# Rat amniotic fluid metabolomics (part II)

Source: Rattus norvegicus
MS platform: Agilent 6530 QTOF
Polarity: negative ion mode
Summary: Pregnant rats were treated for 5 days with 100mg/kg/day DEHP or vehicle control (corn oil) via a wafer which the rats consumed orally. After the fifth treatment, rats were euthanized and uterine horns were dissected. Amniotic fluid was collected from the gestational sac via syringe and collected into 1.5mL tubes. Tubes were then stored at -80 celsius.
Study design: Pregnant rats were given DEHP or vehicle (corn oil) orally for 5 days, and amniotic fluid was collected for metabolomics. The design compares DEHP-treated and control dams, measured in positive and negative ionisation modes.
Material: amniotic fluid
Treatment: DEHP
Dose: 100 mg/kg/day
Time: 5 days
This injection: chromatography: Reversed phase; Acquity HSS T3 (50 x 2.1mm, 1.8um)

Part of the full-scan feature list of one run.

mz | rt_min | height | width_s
267.094 | 2.44 | 1.3e3 | 6
145.056 | 2.44 | 1.1e3 | 11
344.134 | 2.45 | 5.0e3 | 9
422.156 | 2.45 | 3.5e3 | 7
594.150 | 2.45 | 2.7e3 | 8
257.077 | 2.45 | 1.6e3 | 7
303.079 | 2.45 | 1.3e3 | 7
225.056 | 2.45 | 1.3e3 | 7
405.073 | 2.45 | 1.1e3 | 7
481.090 | 2.46 | 4.1e3 | 9
293.054 | 2.46 | 2.7e3 | 8
418.040 | 2.46 | 2.7e3 | 8
421.046 | 2.46 | 2.3e3 | 9
487.100 | 2.46 | 2.2e3 | 6
420.044 | 2.46 | 2.0e3 | 9
409.091 | 2.46 | 2.0e3 | 9
589.154 | 2.46 | 1.7e3 | 7
686.274 | 2.46 | 1.7e3 | 8
345.992 | 2.46 | 1.3e3 | 11
554.164 | 2.46 | 1.2e3 | 8
292.019 | 2.46 | 1.0e3 | 8
600.164 | 2.46 | 4.5e3 | 8
200.048 | 2.46 | 4.1e3 | 8
470.079 | 2.46 | 2.5e3 | 8
590.144 | 2.46 | 1.6e3 | 8
474.072 | 2.46 | 1.2e3 | 9
368.030 | 2.46 | 1.1e3 | 7
720.236 | 2.46 | 1.0e3 | 8
355.144 | 2.46 | 9.2e2 | 6
548.147 | 2.47 | 4.9e3 | 8
710.224 | 2.47 | 4.2e3 | 7
429.075 | 2.47 | 3.6e3 | 9
471.074 | 2.47 | 2.8e3 | 9
787.225 | 2.47 | 1.5e3 | 8
684.501 | 2.47 | 1.2e3 | 3
591.150 | 2.47 | 1.0e3 | 7
477.077 | 2.47 | 1.0e3 | 9
195.050 | 2.47 | 9.1e2 | 13
290.016 | 2.48 | 2.7e3 | 11
719.237 | 2.48 | 2.5e3 | 7
